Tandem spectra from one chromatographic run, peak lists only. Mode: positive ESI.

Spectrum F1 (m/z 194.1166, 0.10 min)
abundant (over 25%): [107.0468 / 135.0406]
less abundant (5 to 25%): [58.0674 / 77.0380]

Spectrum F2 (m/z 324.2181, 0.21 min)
abundant (over 25%): [149.0190 / 205.0804 / 279.1529]
less abundant (5 to 25%): [263.9781]

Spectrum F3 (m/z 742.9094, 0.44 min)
abundant (over 25%): [218.9425 / 300.9456 / 316.9199 / 464.9522 / 480.9261 / 562.9288 / 578.9028 / 742.9095]
less abundant (5 to 25%): [136.9392 / 234.9166 / 284.9718 / 292.8745 / 308.8489 / 382.9499 / 398.9226 / 448.8102 / 464.7852 / 496.9001 / 546.7873 / 546.9550 / 562.7616 / 644.7631 / 644.9312 / 660.9052]
low abundance (up to 5%): [202.9683 / 268.8315 / 332.8941 / 414.8973]

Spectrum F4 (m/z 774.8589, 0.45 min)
abundant (over 25%): [218.9424 / 234.9161 / 300.9455 / 316.9199 / 398.9229 / 414.8969 / 480.9264 / 496.9004 / 578.9028 / 594.8764 / 676.8790 / 774.8569]
less abundant (5 to 25%): [136.9395 / 332.8938 / 512.8749 / 610.8505]

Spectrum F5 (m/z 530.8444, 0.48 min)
abundant (over 25%): [136.9387 / 138.9370 / 176.8750 / 202.9675 / 234.9168 / 236.9144 / 268.8335 / 268.9993 / 276.9066 / 284.9718 / 292.8748 / 332.8953 / 334.8949 / 432.8651 / 448.8150 / 448.9767]
less abundant (5 to 25%): [112.8964 / 120.9674 / 160.9007 / 168.9505 / 178.8743 / 180.9642 / 186.9952 / 202.9812 / 210.8721 / 300.9422 / 350.8946 / 351.1116 / 366.9739 / 372.8307 / 432.8402 / 432.8866 / 449.1589 / 486.8829]
low abundance (up to 5%): [136.9746 / 335.0977]

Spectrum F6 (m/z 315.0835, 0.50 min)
abundant (over 25%): [315.0846]
less abundant (5 to 25%): [176.8718]
low abundance (up to 5%): [88.1178 / 114.8934 / 136.9402 / 139.1117 / 150.9756 / 172.1093 / 227.0669 / 233.0100 / 233.0513 / 255.1627]

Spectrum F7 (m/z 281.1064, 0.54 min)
abundant (over 25%): [119.0477 / 135.0791 / 149.0233 / 150.0272 / 151.0282]
less abundant (5 to 25%): [69.0347 / 107.0861 / 123.0339 / 135.0892 / 138.9753 / 147.0650 / 163.1106 / 206.0892 / 207.0915 / 221.0778 / 245.1276]
low abundance (up to 5%): [121.0286]

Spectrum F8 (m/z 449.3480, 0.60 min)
abundant (over 25%): [449.3475]
less abundant (5 to 25%): [74.0976 / 376.2578]

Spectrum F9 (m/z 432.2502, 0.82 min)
abundant (over 25%): [119.0848 / 135.0795 / 331.1284 / 387.1904 / 415.2103]
less abundant (5 to 25%): [98.9852 / 175.0135 / 208.9523 / 210.9493 / 281.1375 / 319.9228 / 320.9210 / 321.9227 / 322.9141 / 415.2504]
low abundance (up to 5%): [295.1148]

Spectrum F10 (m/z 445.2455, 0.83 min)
abundant (over 25%): [59.0623 / 445.2425]
less abundant (5 to 25%): [428.8897]
low abundance (up to 5%): [202.9608 / 333.0938 / 427.3216]

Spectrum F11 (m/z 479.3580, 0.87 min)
abundant (over 25%): [479.3565]
less abundant (5 to 25%): [88.1128]
low abundance (up to 5%): [102.1272 / 103.1314 / 283.1677 / 308.1939 / 359.1958 / 374.2431 / 381.1088 / 392.2410 / 399.3035 / 419.1106 / 419.2170]

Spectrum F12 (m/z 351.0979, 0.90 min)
abundant (over 25%): [351.0998]
less abundant (5 to 25%): [277.1700 / 310.2422 / 333.2423 / 334.2538]
low abundance (up to 5%): [59.0633 / 186.9997 / 205.1211 / 300.2763]

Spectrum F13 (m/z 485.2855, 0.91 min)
abundant (over 25%): [485.2861]
less abundant (5 to 25%): [320.9438 / 467.2625]
low abundance (up to 5%): [88.1217 / 104.9912 / 140.1431 / 245.1464 / 279.0506 / 403.1059 / 425.0494 / 467.3158]

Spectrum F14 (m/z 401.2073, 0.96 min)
abundant (over 25%): [59.0617]
less abundant (5 to 25%): [88.1121 / 268.2642 / 341.0921 / 343.2263]

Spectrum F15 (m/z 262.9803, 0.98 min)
abundant (over 25%): [104.9919 / 262.9799]
less abundant (5 to 25%): [95.0851 / 101.0105 / 143.0213 / 143.0561 / 161.0942 / 180.9774 / 203.1079 / 203.1275 / 245.1880]
low abundance (up to 5%): [119.0206 / 136.9757 / 161.1308 / 203.0813]

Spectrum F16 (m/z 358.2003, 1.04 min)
abundant (over 25%): [256.9638 / 274.9733 / 313.1441 / 341.0913 / 358.2001]
less abundant (5 to 25%): [88.1129 / 91.0535 / 98.9770 / 149.0215 / 205.0870 / 263.2336 / 281.2110 / 285.2393 / 298.9533 / 309.2403 / 323.2570 / 341.2284 / 341.2675 / 342.2010]
low abundance (up to 5%): [253.1528 / 256.1449 / 263.8930 / 281.2490]

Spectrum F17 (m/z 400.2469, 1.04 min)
abundant (over 25%): [88.1130 / 400.2503]
low abundance (up to 5%): [333.2382 / 339.9713]

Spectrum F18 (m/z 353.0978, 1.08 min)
abundant (over 25%): [353.0987]
low abundance (up to 5%): [74.0991 / 75.1001 / 79.0567 / 81.0740 / 127.0887 / 144.9281 / 161.0586 / 174.9379 / 217.1139 / 220.9120 / 232.9180 / 237.1048 / 251.1645 / 265.1814 / 271.1666 / 281.2023 / 293.2104 / 307.2649 / 311.1948 / 335.2231 / 335.2571 / 335.3050 / 336.3007]

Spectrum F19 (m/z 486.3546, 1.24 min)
abundant (over 25%): [88.1129 / 486.3530]
less abundant (5 to 25%): [399.2486]
low abundance (up to 5%): [309.1939]

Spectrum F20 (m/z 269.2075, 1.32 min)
abundant (over 25%): [269.2093]
less abundant (5 to 25%): [104.9948 / 186.9956 / 194.9559 / 251.2004]
low abundance (up to 5%): [67.0557 / 81.0783 / 95.0850 / 166.9526 / 181.0846 / 192.1871 / 194.9675 / 252.1899]

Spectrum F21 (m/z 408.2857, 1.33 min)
abundant (over 25%): [408.2864]
less abundant (5 to 25%): [195.1208 / 278.1725 / 292.1810 / 391.2898 / 391.3404]
low abundance (up to 5%): [89.0606 / 94.0275 / 133.0848 / 149.0267 / 149.0387 / 225.0626 / 248.1641 / 390.3000]

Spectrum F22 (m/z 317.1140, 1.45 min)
abundant (over 25%): [256.9624 / 317.1141]
less abundant (5 to 25%): [274.9733]
low abundance (up to 5%): [98.9768 / 118.0738 / 149.0572 / 196.9497 / 203.1424 / 232.9582 / 282.2150 / 282.2518 / 299.1968]

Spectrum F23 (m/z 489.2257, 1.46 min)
abundant (over 25%): [105.0704 / 489.2249]
less abundant (5 to 25%): [119.0480 / 369.1696 / 383.1511]
low abundance (up to 5%): [103.0572 / 121.0670 / 203.1131 / 229.0856 / 247.1003 / 249.1115 / 293.1070 / 392.3443 / 429.1354 / 431.1713]

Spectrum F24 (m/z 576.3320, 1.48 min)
abundant (over 25%): [88.1128 / 518.3187 / 576.3310]
less abundant (5 to 25%): [313.2728 / 455.1925 / 459.2454 / 479.3915 / 496.4184 / 516.2421]
low abundance (up to 5%): [146.9820 / 473.1982 / 479.1865 / 515.1587]

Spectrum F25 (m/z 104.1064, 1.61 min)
abundant (over 25%): [58.0675 / 60.0828 / 104.1087]
low abundance (up to 5%): [59.0743]

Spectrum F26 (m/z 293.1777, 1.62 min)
abundant (over 25%): [293.1789]
low abundance (up to 5%): [56.9678 / 71.9537 / 110.9747 / 121.0269 / 121.0984 / 123.0796 / 131.0828 / 149.0233 / 169.0514 / 209.1144 / 221.1178 / 233.0769 / 235.2105 / 247.1692 / 256.9651 / 275.2047 / 275.2328 / 276.2581]

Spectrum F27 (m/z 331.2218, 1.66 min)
abundant (over 25%): [331.2221]
less abundant (5 to 25%): [98.9841 / 176.9874 / 253.0014]
low abundance (up to 5%): [91.0551 / 91.0656 / 98.9933 / 149.0218 / 174.9909 / 206.0902 / 254.9902 / 314.1522 / 314.2498]

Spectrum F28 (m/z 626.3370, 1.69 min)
abundant (over 25%): [485.2654 / 544.3365 / 626.3381]
less abundant (5 to 25%): [104.1070 / 463.2195 / 509.2631 / 566.3198 / 568.3365]
low abundance (up to 5%): [339.2872]

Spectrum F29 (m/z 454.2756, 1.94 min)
abundant (over 25%): [266.1722 / 454.2777]
less abundant (5 to 25%): [220.1651 / 221.1752 / 248.1594 / 313.2722 / 413.2667 / 437.3614]
low abundance (up to 5%): [81.0182 / 81.0246 / 136.0768 / 164.1061 / 178.1284 / 186.1496 / 192.1366 / 210.1843 / 250.1802 / 282.2736 / 292.1972 / 338.1929 / 338.2121 / 391.2807 / 393.9289 / 436.2820 / 436.3339 / 436.3609 / 436.4003]

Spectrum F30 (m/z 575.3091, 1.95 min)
abundant (over 25%): [575.3113]
less abundant (5 to 25%): [59.0622 / 297.2380]
low abundance (up to 5%): [120.0224 / 147.1197 / 149.0241 / 205.0905 / 280.1625 / 297.1309 / 316.1495 / 412.3137 / 428.3209 / 434.7414 / 458.2946 / 473.2594 / 515.1417 / 515.1519 / 517.3654 / 532.3402 / 545.7366 / 557.4603 / 558.3837 / 573.6000]

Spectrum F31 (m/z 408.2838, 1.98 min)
abundant (over 25%): [195.1219 / 391.3381 / 408.2845]
less abundant (5 to 25%): [89.0619 / 133.0854 / 149.0222 / 278.1483 / 307.1954 / 325.2044 / 326.2141]
low abundance (up to 5%): [177.1120 / 251.0490 / 391.2999 / 391.3641]

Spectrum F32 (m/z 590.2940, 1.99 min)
abundant (over 25%): [473.2635 / 532.3343 / 590.2939]
less abundant (5 to 25%): [104.1089]

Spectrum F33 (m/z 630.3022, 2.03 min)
abundant (over 25%): [527.2067 / 630.3048]
less abundant (5 to 25%): [203.0076 / 262.0804 / 489.2298 / 532.3362 / 548.3077]
low abundance (up to 5%): [244.9505 / 304.0284 / 455.1844 / 473.2620 / 514.2591 / 570.2826 / 571.2908 / 588.2927 / 595.4197]

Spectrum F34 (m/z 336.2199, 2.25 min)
abundant (over 25%): [295.1945 / 313.2041]
less abundant (5 to 25%): [295.2242 / 331.2153 / 336.2205]
low abundance (up to 5%): [319.3034]

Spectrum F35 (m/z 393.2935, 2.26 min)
abundant (over 25%): [376.2591 / 393.2983]
less abundant (5 to 25%): [311.1728 / 333.2065]
low abundance (up to 5%): [57.0746 / 149.0260 / 149.0569 / 150.0249 / 151.0389 / 281.1742 / 302.1865 / 310.1728 / 329.1818 / 333.2812 / 335.1879]

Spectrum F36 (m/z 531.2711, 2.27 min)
abundant (over 25%): [119.0853 / 122.0713 / 123.0714 / 410.2925 / 427.2413 / 471.2382 / 473.2980 / 531.2764]
less abundant (5 to 25%): [133.0633 / 184.0747 / 263.1246 / 367.1979 / 409.2914 / 471.1638 / 472.3102 / 473.3151]

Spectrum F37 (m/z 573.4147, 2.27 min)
abundant (over 25%): [453.1834 / 573.4169]
less abundant (5 to 25%): [471.1931]
low abundance (up to 5%): [261.0448 / 279.0554 / 384.2480 / 513.2432 / 531.1685]

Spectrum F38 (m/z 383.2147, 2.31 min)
abundant (over 25%): [301.1405 / 301.2111 / 383.2145]
less abundant (5 to 25%): [256.9637 / 322.9878 / 365.3163]
low abundance (up to 5%): [133.1003 / 145.0985 / 231.1757 / 325.2711]

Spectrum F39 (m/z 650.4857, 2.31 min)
abundant (over 25%): [184.0723 / 307.2619 / 650.4787]
less abundant (5 to 25%): [633.4540]
low abundance (up to 5%): [133.0860 / 177.1117 / 351.2884]

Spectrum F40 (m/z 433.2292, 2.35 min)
abundant (over 25%): [351.2282 / 433.2298]

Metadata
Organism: Homo sapiens
Sample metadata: treatment: oleic acid; dose: 200 uM; genotype: GCKR knockdown; material: cells; time: 24 h; medium: delipidated serum DMEM; method: QTOF positive mode; strain: Huh7 Lok cell line
Data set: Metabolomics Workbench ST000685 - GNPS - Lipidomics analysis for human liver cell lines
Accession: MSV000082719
